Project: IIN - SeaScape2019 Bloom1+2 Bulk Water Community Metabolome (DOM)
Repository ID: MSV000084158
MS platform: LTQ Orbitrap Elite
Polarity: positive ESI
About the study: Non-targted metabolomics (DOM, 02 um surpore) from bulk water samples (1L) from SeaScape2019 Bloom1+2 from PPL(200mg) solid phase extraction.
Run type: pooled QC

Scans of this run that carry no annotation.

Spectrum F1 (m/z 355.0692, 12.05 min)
strong, >20%:
91.0570 114.0730 268.9779 285.0091 286.9881 303.0199 355.0695
weak, <20%:
73.0466 80.9476 93.0366 109.0676 109.1012 116.0519 304.9995

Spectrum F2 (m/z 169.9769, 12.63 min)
strong, >20%:
76.9388 111.0644 128.9505 135.1330 146.9606 147.0668 169.9770

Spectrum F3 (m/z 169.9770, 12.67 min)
strong, >20%:
50.9070 55.0312 94.9869 128.0698 128.9507 133.1270 136.8311 145.0267 146.9610 151.8572 152.1057 154.9876 169.9776

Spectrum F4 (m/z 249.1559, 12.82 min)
strong, >20%:
249.1576
weak, <20%:
122.0714 123.0791 189.1275 204.1133 221.1392 231.1366

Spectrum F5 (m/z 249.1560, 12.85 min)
strong, >20%:
249.1587
weak, <20%:
122.0708 123.0796 161.0965 189.1279 204.1145 221.1393

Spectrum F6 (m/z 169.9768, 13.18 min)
strong, >20%:
58.9421 67.9627 69.0699 121.8975 127.0669 128.9512 146.9618 169.9783

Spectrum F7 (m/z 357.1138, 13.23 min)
strong, >20%:
159.0648 297.0939 327.1778 357.1142
weak, <20%:
80.9479 82.9450 91.0568 139.9126 161.0613 162.9255 185.1534 221.1750 237.0738 244.9226 275.1129 285.7453 297.1671 299.1127 311.7893 339.2342 342.1636

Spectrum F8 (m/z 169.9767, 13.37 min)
strong, >20%:
75.0236 79.0015 82.0098 128.9507 143.9670 146.9614 159.9280

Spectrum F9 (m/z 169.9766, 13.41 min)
strong, >20%:
52.8936 72.0849 86.9749 107.8822 113.9345 128.8679 128.9510 146.9610

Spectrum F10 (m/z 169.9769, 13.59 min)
strong, >20%:
63.9218 106.0685 128.9508 143.9672 146.9607 163.8308 169.9770

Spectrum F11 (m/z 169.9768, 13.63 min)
strong, >20%:
71.1049 72.9746 74.0247 95.0201 128.0711 128.9513 137.9585 143.9670 146.9611 152.0688 169.9763

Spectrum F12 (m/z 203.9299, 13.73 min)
strong, >20%:
162.9480 180.9587 198.9250 198.9693
weak, <20%:
57.9033 69.8959 79.8982 116.9511 117.0749 118.9426 130.0646 134.9624 136.9536 141.9588 142.9669 160.1889 163.9555 166.8500 173.9053 185.9639 193.9678 197.9582

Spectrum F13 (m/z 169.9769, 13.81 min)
strong, >20%:
128.9503 146.9612
weak, <20%:
67.9890 70.0320 80.9535 107.0146 128.0695 143.9664 161.9209

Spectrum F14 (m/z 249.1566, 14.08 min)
strong, >20%:
249.1566
weak, <20%:
122.0712 123.0790 204.1134 221.1391 231.0767 243.8505

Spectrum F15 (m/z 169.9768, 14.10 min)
strong, >20%:
58.0350 70.9281 71.0797 102.1171 122.0200 128.9508 143.9670 146.9609 169.9772
weak, <20%:
59.0203

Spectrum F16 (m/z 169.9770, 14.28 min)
strong, >20%:
128.0705 128.9513 128.9595 143.9684 146.9609 152.0710 169.9774
weak, <20%:
59.0529 73.0534 139.8530

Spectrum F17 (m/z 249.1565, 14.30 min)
strong, >20%:
249.1566
weak, <20%:
122.0707 123.0789 164.8807 204.1130 221.1390

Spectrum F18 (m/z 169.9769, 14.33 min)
strong, >20%:
51.9034 56.0863 65.9151 128.8723 128.9502 143.9664 146.9603 169.9768

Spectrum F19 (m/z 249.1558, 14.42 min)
strong, >20%:
249.1569
weak, <20%:
122.0709 123.0790 124.0877 149.1667 221.1392 231.1392

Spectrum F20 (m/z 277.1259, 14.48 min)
strong, >20%:
157.0492
weak, <20%:
58.0272 113.1415 129.0173 132.1704 133.0491 138.0450 139.0017 173.1967 214.1242 226.1461 235.2751 243.8635 271.8719 274.1272

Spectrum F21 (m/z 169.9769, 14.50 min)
strong, >20%:
128.9514 143.9681 146.9613 164.9568 169.9779
weak, <20%:
137.8871 140.8917 152.1079

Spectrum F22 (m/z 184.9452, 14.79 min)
strong, >20%:
161.9294 184.9453
weak, <20%:
74.9305 114.9560 115.9638 116.9716 117.9793 132.9666 133.9744 139.9876 143.9189 148.9615 150.9771 155.9825 156.9904 161.9691 179.9400 179.9799

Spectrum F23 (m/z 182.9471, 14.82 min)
strong, >20%:
113.9633 131.9740 141.9207 159.9313 159.9689 182.9471
weak, <20%:
72.9368 90.9473 98.9838 100.8939 108.9579 127.0152 130.9662 132.9584 141.9583 148.9767 154.9900 155.0465 155.9745 165.0908 177.9417 177.9561

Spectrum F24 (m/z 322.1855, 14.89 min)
strong, >20%:
157.0493 209.1650
weak, <20%:
76.0674 114.0910 115.0757 158.1187 161.9265 172.9777 202.1648 203.0917 226.8958 227.7592 232.9965 237.8993 250.9417 252.8728 258.1546 275.8899 290.0746 290.1028 303.0689 304.1631

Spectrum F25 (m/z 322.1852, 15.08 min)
strong, >20%:
157.0492 209.1646
weak, <20%:
115.0750 203.0906 221.9138 226.8937 231.1719 232.2763 247.7748 249.9072 252.8722 263.8604 275.8878 293.8992 304.1626 305.1371

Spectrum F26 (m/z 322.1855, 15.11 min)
strong, >20%:
157.0493 209.1643 252.8720
weak, <20%:
50.9652 64.0515 65.0931 73.0979 114.0916 115.0753 143.8951 172.8348 184.9355 203.0905 213.8072 218.8300 221.9155 226.1913 226.8939 275.8901 293.9008 304.1594 304.1925

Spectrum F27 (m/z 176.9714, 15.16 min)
strong, >20%:
149.0231
weak, <20%:
128.9504 131.0852 135.0801 146.9612 149.0587 149.0959 153.9365 159.0803 159.1166 167.0338 169.9770 171.9468 176.9717

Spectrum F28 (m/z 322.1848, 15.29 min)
strong, >20%:
157.0493 203.0912
weak, <20%:
97.0645 110.0316 115.0756 137.1575 184.1204 185.1900 204.9367 209.1649 220.0444 221.9146 226.8946 250.9076 252.8712 257.3083 262.2832 275.8905 282.6910 293.9001 304.1634 304.1993

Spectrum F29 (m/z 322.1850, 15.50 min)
strong, >20%:
157.0493
weak, <20%:
127.0743 146.1137 154.1232 201.8275 203.0913 209.1647 221.9132 252.8719 275.8888 276.1686 286.1496 293.8991 305.1390 305.1716

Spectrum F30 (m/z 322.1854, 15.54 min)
strong, >20%:
157.0494 203.0912
weak, <20%:
79.9123 114.0909 115.0750 129.0180 154.0413 154.8607 209.1642 216.1498 226.8941 226.9598 229.8716 246.2892 252.8710 262.1522 292.6886 293.8986 304.1590 304.1945 305.1724 318.3347

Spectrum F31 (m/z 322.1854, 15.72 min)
strong, >20%:
157.0492
weak, <20%:
68.9549 74.9761 95.9578 96.1116 101.9173 115.0754 126.0696 143.9359 157.1229 185.0448 185.1997 203.0911 209.1648 215.0059 221.9132 245.0241 252.8733 290.1027 304.1623 304.2296

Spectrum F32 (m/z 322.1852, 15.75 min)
strong, >20%:
157.0493 203.0910
weak, <20%:
74.0542 97.0645 105.8955 113.1074 114.0904 115.0756 130.8322 143.9317 144.1608 169.0896 187.1121 209.1650 252.8738 259.1302 265.1434 276.1296 290.0518 304.1611 305.1379

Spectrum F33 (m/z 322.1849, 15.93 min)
strong, >20%:
157.0492 203.0910
weak, <20%:
50.0061 76.9157 94.0198 97.0644 106.9793 114.0911 115.0753 143.9423 176.8039 186.0934 206.1555 209.1647 214.7770 236.8668 252.8725 264.0056 270.8821 284.9902 296.3005 304.1583

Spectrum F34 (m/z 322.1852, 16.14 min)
strong, >20%:
157.0492
weak, <20%:
63.0564 102.1067 114.0908 123.0913 142.0582 145.0624 159.1145 186.0601 203.0910 209.1644 226.8950 235.9918 243.7905 258.1550 259.1340 304.1589 310.8912 318.7777 320.2764

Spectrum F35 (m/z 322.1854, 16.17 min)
strong, >20%:
157.0492
weak, <20%:
63.0746 114.1050 203.0903 209.0773 209.1645 252.8735 259.1353 259.2504 260.2203 262.1099 269.1808 274.7422 304.1584 305.1397 312.7273

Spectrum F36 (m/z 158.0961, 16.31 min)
strong, >20%:
158.0962
weak, <20%:
97.0073 102.0910 106.9916 120.0235 125.0023 130.0076 130.0210 134.0527 143.0130 148.0185

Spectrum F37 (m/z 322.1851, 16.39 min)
strong, >20%:
157.0493
weak, <20%:
85.0910 86.9411 102.0879 135.8534 171.8669 180.0305 188.9243 203.0914 209.1644 216.2362 276.1320 300.1820 304.1170 304.1604 305.1750

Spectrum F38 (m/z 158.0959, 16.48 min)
strong, >20%:
158.0960
weak, <20%:
97.0072 102.0909 106.9914 125.0021 130.0075 134.0523 143.0127 143.0852 148.0182

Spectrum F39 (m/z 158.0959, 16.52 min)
strong, >20%:
158.0960
weak, <20%:
97.0072 102.0910 106.9916 120.0228 125.0022 130.0076 134.0523 143.0126 143.0862 148.0181

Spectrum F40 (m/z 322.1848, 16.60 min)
strong, >20%:
157.0490
weak, <20%:
58.9396 82.0841 129.8675 148.0534 159.0768 203.0908 205.1195 209.1647 226.1919 267.0815 304.1599

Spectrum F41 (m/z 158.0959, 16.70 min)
strong, >20%:
158.0961
weak, <20%:
97.0072 102.0909 106.9916 125.0022 130.0079 134.0526 148.0183

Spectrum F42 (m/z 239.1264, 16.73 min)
strong, >20%:
89.0594 133.0857 133.1006 137.0955 151.1120 153.0906 161.0961 165.0908 175.1109 179.1063 181.0854 193.1219 197.1162 203.1061 221.0954 221.1161 221.1522
weak, <20%:
123.0797 151.0756 179.0702 211.1105 224.0841

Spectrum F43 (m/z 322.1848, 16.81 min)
strong, >20%:
157.0491
weak, <20%:
86.9640 114.0916 137.8858 156.9244 203.0903 209.1637 214.1498 237.9708 248.9243 252.8730 258.9821 265.3096 294.7017 304.1608

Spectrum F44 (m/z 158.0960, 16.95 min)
strong, >20%:
158.0960
weak, <20%:
97.0071 102.0910 106.9915 120.0230 125.0022 130.0073 134.0525 141.0000 148.0181

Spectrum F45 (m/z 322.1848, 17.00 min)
strong, >20%:
157.0492
weak, <20%:
78.9102 82.0936 114.0904 152.8173 203.0914 209.1640 221.1177 272.1700 304.1596
